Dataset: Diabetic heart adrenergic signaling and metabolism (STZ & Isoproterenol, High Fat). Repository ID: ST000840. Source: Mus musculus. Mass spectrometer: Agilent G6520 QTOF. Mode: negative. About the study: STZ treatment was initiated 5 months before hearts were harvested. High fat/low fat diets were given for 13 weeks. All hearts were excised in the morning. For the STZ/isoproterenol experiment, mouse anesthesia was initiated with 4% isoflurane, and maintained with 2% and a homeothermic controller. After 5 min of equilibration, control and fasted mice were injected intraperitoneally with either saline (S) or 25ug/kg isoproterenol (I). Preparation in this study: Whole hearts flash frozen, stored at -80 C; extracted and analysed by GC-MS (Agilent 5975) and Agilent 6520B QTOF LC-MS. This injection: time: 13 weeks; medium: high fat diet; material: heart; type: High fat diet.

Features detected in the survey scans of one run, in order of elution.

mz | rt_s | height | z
121.093 | 219 | 1.1e3 | -
413.236 | 219 | 9.6e2 | -
744.457 | 219 | 9.6e2 | -
219.124 | 220 | 1.3e3 | -
212.076 | 220 | 1.1e3 | -
310.134 | 221 | 4.3e3 | -
191.168 | 221 | 3.4e3 | -
1160.779 | 221 | 3.1e3 | -
409.217 | 221 | 2.7e3 | -
869.504 | 221 | 1.7e3 | -
193.111 | 221 | 1.4e3 | -
959.609 | 221 | 9.9e2 | 1
229.183 | 222 | 3.0e3 | -
135.108 | 222 | 2.1e3 | -
368.217 | 222 | 1.8e3 | -
340.191 | 222 | 1.5e3 | -
181.107 | 222 | 1.4e3 | -
681.457 | 222 | 1.2e3 | -
257.212 | 222 | 1.1e3 | -
709.370 | 222 | 1.0e3 | -
678.431 | 222 | 9.5e2 | -
815.506 | 223 | 2.6e3 | -
743.453 | 223 | 2.2e3 | -
349.198 | 223 | 1.6e3 | -
762.483 | 223 | 1.4e3 | -
410.129 | 223 | 1.1e3 | -
175.137 | 224 | 2.3e3 | -
1161.786 | 224 | 2.0e3 | -
525.266 | 224 | 1.6e3 | -
219.127 | 224 | 1.5e3 | -
249.171 | 224 | 1.4e3 | -
683.548 | 224 | 1.2e3 | -
511.304 | 225 | 4.7e3 | 1
653.429 | 225 | 2.5e3 | 1
411.213 | 225 | 1.9e3 | -
677.429 | 225 | 1.6e3 | -
679.445 | 225 | 1.5e3 | 1
657.459 | 225 | 1.2e3 | -
366.201 | 226 | 3.4e3 | -
387.188 | 226 | 3.3e3 | -
349.203 | 226 | 1.9e3 | -
368.224 | 226 | 1.8e3 | -
389.205 | 226 | 1.7e3 | -
369.225 | 226 | 1.7e3 | -
844.507 | 226 | 1.3e3 | -
403.163 | 226 | 1.2e3 | -
149.123 | 226 | 1.0e3 | -
387.303 | 226 | 1.0e3 | -
318.993 | 226 | 9.8e2 | -
177.153 | 227 | 2.4e3 | -
163.139 | 227 | 1.2e3 | -
1162.791 | 227 | 1.0e3 | -
163.061 | 227 | 9.3e2 | -
271.092 | 227 | 8.8e2 | -
823.545 | 228 | 2.8e3 | -
361.290 | 228 | 2.7e3 | 1
655.443 | 228 | 1.7e3 | -
825.512 | 228 | 1.3e3 | -
744.473 | 228 | 1.1e3 | -
818.512 | 228 | 9.4e2 | -
685.554 | 228 | 8.6e2 | -
793.498 | 229 | 5.0e3 | -
319.247 | 229 | 4.1e3 | 1
631.444 | 229 | 2.2e3 | 1
1116.809 | 229 | 1.7e3 | -
772.512 | 229 | 1.3e3 | -
832.479 | 229 | 8.3e2 | -
633.459 | 230 | 1.9e3 | -
1106.738 | 230 | 1.1e3 | -
492.326 | 230 | 1.1e3 | -
900.533 | 230 | 1.0e3 | -
870.510 | 230 | 1.0e3 | -
177.081 | 230 | 8.7e2 | -
322.256 | 230 | 8.6e2 | -
629.430 | 231 | 2.4e3 | 1
848.559 | 231 | 1.8e3 | -
407.237 | 231 | 9.9e2 | -
231.198 | 232 | 3.6e3 | -
635.470 | 232 | 1.2e3 | -
959.940 | 232 | 1.1e3 | -
1117.815 | 232 | 9.9e2 | -
743.483 | 233 | 1.9e3 | -
362.201 | 233 | 1.1e3 | -
361.189 | 234 | 3.9e3 | -
487.303 | 235 | 2.9e3 | -
847.578 | 235 | 1.5e3 | -
1090.798 | 236 | 3.9e3 | 1
321.239 | 236 | 2.9e3 | -
824.521 | 236 | 2.6e3 | 1
609.457 | 236 | 2.2e3 | -
794.510 | 236 | 2.2e3 | -
260.231 | 236 | 2.1e3 | -
850.534 | 236 | 1.4e3 | -
606.434 | 236 | 1.2e3 | -
607.444 | 237 | 4.2e3 | 1
1115.804 | 237 | 1.6e3 | -
1094.824 | 238 | 1.4e3 | -
337.081 | 238 | 1.4e3 | -
798.521 | 238 | 1.1e3 | -
635.181 | 238 | 1.1e3 | -
605.430 | 239 | 3.1e3 | -
743.499 | 239 | 2.3e3 | -
608.446 | 239 | 1.7e3 | -
486.291 | 239 | 1.7e3 | -
945.599 | 239 | 1.0e3 | -
488.307 | 239 | 1.0e3 | -
489.322 | 240 | 2.1e3 | -
611.474 | 240 | 1.7e3 | -
493.309 | 240 | 1.6e3 | -
797.500 | 240 | 1.3e3 | -
613.490 | 240 | 1.3e3 | -
85.023 | 241 | 2.1e3 | -
1113.786 | 242 | 4.8e3 | 1
263.222 | 242 | 2.8e3 | -
845.503 | 242 | 2.4e3 | -
491.292 | 242 | 1.3e3 | -
738.493 | 242 | 1.1e3 | -
180.048 | 243 | 2.4e3 | -
846.559 | 243 | 1.6e3 | -
343.215 | 244 | 3.6e3 | -
839.521 | 244 | 2.7e3 | -
420.291 | 244 | 2.4e3 | -
736.490 | 244 | 2.2e3 | -
493.302 | 244 | 1.7e3 | -
318.990 | 244 | 1.6e3 | -
614.500 | 244 | 1.4e3 | -
363.305 | 245 | 3.7e3 | -
716.493 | 245 | 3.2e3 | -
143.025 | 245 | 2.1e3 | -
804.528 | 245 | 1.7e3 | -
803.547 | 245 | 1.4e3 | -
784.462 | 246 | 3.4e3 | 1
587.474 | 246 | 2.7e3 | -
664.560 | 246 | 1.4e3 | -
838.518 | 247 | 4.8e3 | -
777.524 | 247 | 3.6e3 | 1
657.551 | 247 | 2.6e3 | -
616.337 | 247 | 1.8e3 | 2
107.038 | 247 | 1.6e3 | -
101.017 | 247 | 1.6e3 | -
821.499 | 248 | 4.6e3 | -
802.543 | 248 | 2.6e3 | -
369.100 | 248 | 2.4e3 | -
491.287 | 248 | 1.8e3 | -
764.487 | 248 | 1.6e3 | -
717.497 | 248 | 1.6e3 | -
347.226 | 248 | 1.5e3 | -
368.093 | 249 | 3.6e3 | -
983.777 | 249 | 3.0e3 | 1
800.528 | 249 | 1.8e3 | -
443.110 | 249 | 1.6e3 | -
597.404 | 249 | 1.5e3 | -
422.210 | 249 | 1.4e3 | -
981.762 | 250 | 3.4e3 | 1
418.277 | 250 | 3.1e3 | -
261.208 | 250 | 2.9e3 | -
834.482 | 250 | 1.8e3 | -
349.208 | 250 | 1.5e3 | -
299.244 | 251 | 3.2e3 | -
161.035 | 251 | 2.9e3 | -
737.502 | 251 | 2.3e3 | -
297.124 | 251 | 2.1e3 | -
477.284 | 251 | 1.6e3 | -
1040.787 | 251 | 1.4e3 | -
752.516 | 251 | 1.3e3 | -
333.204 | 252 | 3.6e3 | -
1058.738 | 252 | 2.9e3 | 1
1034.741 | 252 | 2.8e3 | 1
559.446 | 252 | 2.6e3 | -
335.203 | 252 | 2.4e3 | -
1082.741 | 252 | 2.1e3 | -
457.262 | 252 | 2.0e3 | -
71.008 | 252 | 1.6e3 | -
1198.178 | 252 | 1.5e3 | -
845.511 | 252 | 1.4e3 | -
275.187 | 253 | 4.9e3 | -
1042.803 | 253 | 3.5e3 | 1
573.390 | 253 | 1.4e3 | -
533.430 | 254 | 2.4e3 | 1
475.272 | 254 | 1.4e3 | -
780.518 | 254 | 1.4e3 | -
544.426 | 254 | 1.3e3 | -
1010.741 | 254 | 1.3e3 | -
357.185 | 254 | 1.1e3 | -
351.308 | 255 | 4.4e3 | 1
394.275 | 255 | 2.2e3 | -
433.262 | 255 | 2.2e3 | -
349.196 | 255 | 1.7e3 | -
525.264 | 255 | 1.2e3 | -
812.510 | 255 | 1.1e3 | -
523.278 | 255 | 9.0e2 | -
1174.177 | 256 | 2.7e3 | 1
271.102 | 256 | 2.6e3 | -
205.184 | 256 | 1.9e3 | -
848.554 | 256 | 1.7e3 | -
559.283 | 256 | 1.7e3 | -
826.509 | 256 | 1.6e3 | -
876.526 | 256 | 1.4e3 | 1
852.535 | 256 | 1.3e3 | -
609.349 | 256 | 1.2e3 | -
195.127 | 256 | 1.2e3 | -
318.198 | 256 | 1.0e3 | -
347.240 | 257 | 3.8e3 | -
557.265 | 257 | 3.3e3 | -
467.295 | 257 | 3.0e3 | 1
239.116 | 257 | 2.6e3 | -
897.598 | 257 | 2.4e3 | 1
661.368 | 257 | 1.5e3 | -
922.599 | 257 | 1.4e3 | -
95.007 | 257 | 1.4e3 | -
850.525 | 257 | 1.1e3 | 1
900.470 | 257 | 1.1e3 | -
721.452 | 257 | 1.0e3 | -
781.519 | 257 | 8.7e2 | -
271.214 | 258 | 5.0e3 | -
174.020 | 258 | 1.5e3 | -
407.292 | 258 | 1.4e3 | -
176.030 | 258 | 1.2e3 | -
154.937 | 258 | 9.6e2 | -
247.156 | 259 | 2.0e3 | -
198.062 | 259 | 1.8e3 | -
533.265 | 260 | 4.3e3 | 1
59.009 | 260 | 4.0e3 | -
156.054 | 260 | 2.0e3 | -
326.293 | 260 | 1.6e3 | -
569.233 | 260 | 1.1e3 | -
523.285 | 260 | 8.7e2 | -
270.202 | 261 | 3.6e3 | -
1148.161 | 261 | 2.4e3 | 1
355.190 | 261 | 1.6e3 | -
465.127 | 261 | 1.1e3 | -
874.467 | 261 | 8.9e2 | -
531.250 | 262 | 5.0e3 | -
323.241 | 262 | 3.8e3 | 1
255.120 | 262 | 3.1e3 | -
93.027 | 262 | 1.7e3 | -
313.219 | 262 | 1.5e3 | -
146.072 | 262 | 1.1e3 | -
1146.146 | 262 | 9.5e2 | -
325.291 | 263 | 5.1e3 | -
235.157 | 263 | 1.6e3 | -
407.139 | 263 | 1.4e3 | -
600.209 | 263 | 1.4e3 | -
439.270 | 263 | 1.4e3 | -
363.228 | 263 | 1.1e3 | -
500.258 | 263 | 1.0e3 | -
219.031 | 263 | 9.0e2 | -
1037.034 | 264 | 1.7e3 | 1
224.051 | 264 | 1.1e3 | -
567.219 | 265 | 1.6e3 | -
478.269 | 265 | 1.1e3 | -
555.133 | 265 | 1.0e3 | -
208.061 | 265 | 8.9e2 | -
285.085 | 266 | 2.8e3 | -
599.206 | 266 | 2.4e3 | -
532.256 | 266 | 2.0e3 | -
123.999 | 266 | 1.7e3 | -
188.975 | 266 | 9.0e2 | -
157.113 | 266 | 8.4e2 | -
309.191 | 267 | 3.5e3 | -
557.333 | 267 | 2.1e3 | 1
359.204 | 267 | 1.9e3 | -
541.210 | 267 | 9.9e2 | -
146.070 | 267 | 8.7e2 | -
118.068 | 268 | 3.3e3 | -
311.204 | 268 | 2.8e3 | -
706.604 | 269 | 9.1e2 | -
359.098 | 269 | 8.9e2 | -
409.287 | 270 | 2.6e3 | 1
565.208 | 270 | 1.3e3 | -
479.155 | 270 | 9.9e2 | -
343.053 | 270 | 9.2e2 | -
300.244 | 271 | 1.7e3 | -
680.584 | 271 | 1.2e3 | -
743.477 | 271 | 1.1e3 | -
478.275 | 271 | 9.5e2 | -
497.263 | 271 | 8.8e2 | -
465.133 | 272 | 1.2e3 | -
921.597 | 273 | 2.2e3 | -
541.207 | 273 | 1.0e3 | -
959.585 | 273 | 8.6e2 | -
212.059 | 274 | 9.3e2 | -
525.261 | 274 | 9.2e2 | -
529.299 | 274 | 8.6e2 | -
221.142 | 275 | 4.5e3 | -
265.166 | 275 | 1.1e3 | -
1121.979 | 275 | 9.3e2 | -
269.113 | 276 | 3.6e3 | 1
283.014 | 276 | 1.3e3 | -
283.396 | 276 | 9.7e2 | -
344.115 | 276 | 9.7e2 | -
913.593 | 276 | 9.4e2 | -
505.235 | 276 | 9.0e2 | -
899.452 | 276 | 8.7e2 | -
211.157 | 277 | 3.8e3 | -
168.010 | 277 | 1.1e3 | -
531.315 | 277 | 9.4e2 | -
245.965 | 278 | 9.2e2 | -
636.295 | 278 | 9.1e2 | -
92.921 | 279 | 1.0e3 | -
335.206 | 280 | 1.7e3 | -
594.485 | 280 | 1.2e3 | -
407.272 | 280 | 1.2e3 | -
147.986 | 280 | 8.9e2 | -
289.059 | 280 | 8.9e2 | -
529.306 | 281 | 1.2e3 | -
937.968 | 281 | 9.9e2 | -
313.222 | 281 | 9.9e2 | -
198.145 | 282 | 2.4e3 | -
383.269 | 282 | 9.6e2 | -
824.499 | 282 | 8.9e2 | -
341.061 | 283 | 2.5e3 | -
288.067 | 283 | 2.3e3 | -
311.272 | 284 | 1.4e3 | -
267.209 | 285 | 1.4e3 | -
133.006 | 286 | 9.5e2 | -
941.559 | 287 | 1.0e3 | -
333.255 | 287 | 9.8e2 | -
137.026 | 287 | 8.5e2 | -
898.455 | 288 | 2.1e3 | -
443.114 | 288 | 1.1e3 | -
891.557 | 289 | 8.7e2 | -
237.138 | 290 | 1.3e3 | -
452.117 | 290 | 1.1e3 | -
195.127 | 291 | 2.9e3 | -
940.558 | 291 | 1.8e3 | -
317.107 | 291 | 9.4e2 | -
300.074 | 291 | 8.8e2 | -
147.035 | 292 | 4.3e3 | -
190.006 | 292 | 3.6e3 | -
570.441 | 292 | 2.7e3 | -
810.477 | 292 | 9.8e2 | -
900.457 | 293 | 1.8e3 | 1
309.169 | 293 | 1.4e3 | -
572.439 | 293 | 1.2e3 | -
442.117 | 293 | 9.3e2 | -
356.116 | 293 | 8.3e2 | -
185.142 | 294 | 2.7e3 | -
993.546 | 294 | 2.3e3 | -
365.216 | 294 | 1.7e3 | -
794.493 | 294 | 1.1e3 | -
357.028 | 294 | 8.5e2 | -
534.465 | 295 | 1.9e3 | -
318.045 | 295 | 1.2e3 | -
794.486 | 295 | 9.3e2 | -
899.461 | 296 | 1.2e3 | -
571.444 | 296 | 1.2e3 | -
318.049 | 296 | 1.1e3 | -
837.519 | 296 | 9.3e2 | -
237.135 | 297 | 2.1e3 | -
236.091 | 297 | 2.1e3 | -
241.078 | 297 | 1.7e3 | -
269.214 | 297 | 1.6e3 | -
269.122 | 297 | 1.4e3 | -
223.155 | 297 | 1.1e3 | -
311.207 | 298 | 4.4e3 | 1
145.991 | 298 | 2.7e3 | -
212.055 | 298 | 1.6e3 | -
220.133 | 298 | 1.5e3 | -
761.540 | 298 | 9.2e2 | -
535.466 | 298 | 9.0e2 | -
310.111 | 299 | 1.8e3 | -
832.592 | 299 | 1.1e3 | -
337.221 | 299 | 1.0e3 | -
125.009 | 301 | 2.2e3 | -
214.141 | 302 | 1.2e3 | -
203.982 | 302 | 1.1e3 | -
413.133 | 302 | 9.0e2 | -
213.951 | 303 | 2.4e3 | -
994.549 | 303 | 1.5e3 | 1
228.068 | 303 | 8.3e2 | -
285.090 | 304 | 2.0e3 | -
116.160 | 304 | 1.0e3 | -
962.607 | 306 | 2.0e3 | -
836.512 | 306 | 2.0e3 | -
269.208 | 306 | 1.9e3 | -
150.031 | 306 | 1.7e3 | -
1159.950 | 306 | 8.5e2 | -
777.521 | 307 | 1.4e3 | -
501.277 | 308 | 2.0e3 | 1
746.459 | 309 | 9.8e2 | -
739.509 | 309 | 8.3e2 | -
961.603 | 310 | 3.5e3 | -
737.505 | 310 | 1.4e3 | -
131.056 | 311 | 3.8e3 | -
891.563 | 311 | 2.0e3 | -
170.001 | 311 | 1.1e3 | -
89.036 | 312 | 3.0e3 | -
1088.635 | 312 | 1.1e3 | -
343.102 | 312 | 1.1e3 | -
301.198 | 312 | 9.7e2 | -
285.251 | 312 | 9.1e2 | -
436.144 | 313 | 2.7e3 | -
341.066 | 313 | 2.0e3 | -
804.517 | 313 | 1.7e3 | -
221.056 | 313 | 1.3e3 | -
837.516 | 313 | 1.1e3 | -
185.108 | 313 | 1.0e3 | -
343.052 | 313 | 8.6e2 | -
890.557 | 314 | 3.0e3 | -
